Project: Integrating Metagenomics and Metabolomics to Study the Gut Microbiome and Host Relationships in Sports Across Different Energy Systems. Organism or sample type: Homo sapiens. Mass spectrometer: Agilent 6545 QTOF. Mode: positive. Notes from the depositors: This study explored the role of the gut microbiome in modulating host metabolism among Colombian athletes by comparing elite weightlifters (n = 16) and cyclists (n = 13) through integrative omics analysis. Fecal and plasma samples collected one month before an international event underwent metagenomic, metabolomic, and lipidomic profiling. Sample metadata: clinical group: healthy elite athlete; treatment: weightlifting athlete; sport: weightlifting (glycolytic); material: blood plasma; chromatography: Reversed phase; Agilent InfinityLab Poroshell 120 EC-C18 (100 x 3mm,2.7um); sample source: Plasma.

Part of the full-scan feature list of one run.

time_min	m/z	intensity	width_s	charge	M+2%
16.04	537.413	4.2e3	4	-	-
16.04	816.706	1.6e3	10	-	-
16.04	520.437	1.6e3	31	-	-
16.05	798.631	5.9e3	20	-	-
16.05	747.608	5.5e3	189	-	-
16.05	700.523	4.7e3	7	-	-
16.05	744.674	2.6e3	7	-	-
16.05	135.044	2.5e3	13	-	-
16.05	116.971	1.9e3	10	-	-
16.07	798.599	7.7e3	20	-	-
16.07	491.372	6.6e3	8	-	-
16.07	77.941	3.3e3	35	-	-
16.07	256.300	2.2e3	13	-	-
16.07	391.343	2.1e3	7	-	-
16.07	844.634	2.0e3	12	-	-
16.07	738.545	1.8e3	26	-	-
16.09	284.296	7.6e3	4	-	-
16.09	614.599	4.9e3	6	-	-
16.09	433.368	4.9e3	6	-	-
16.09	720.590	3.4e3	65	-	-
16.09	415.357	2.9e3	4	-	-
16.09	283.264	2.4e3	15	-	-
16.09	723.594	1.9e3	12	-	-
16.09	925.287	1.8e3	11	-	-
16.09	726.641	1.7e3	9	-	-
16.09	772.716	1.6e3	7	-	-
16.10	740.522	3.9e3	86	-	-
16.10	740.554	3.9e3	20	-	-
16.10	805.616	3.4e3	36	-	-
16.10	638.573	2.5e3	5	-	-
16.10	777.582	2.0e3	14	-	-
16.10	748.532	2.0e3	8	-	-
16.10	865.526	1.8e3	28	-	-
16.10	803.595	1.7e3	7	-	-
16.10	857.719	1.6e3	28	-	-
16.10	931.498	1.5e3	6	-	-
16.12	523.436	7.8e3	4	-	-
16.12	339.183	7.7e3	4	-	-
16.12	752.523	7.2e3	47	-	-
16.12	848.552	6.7e3	50	1	-
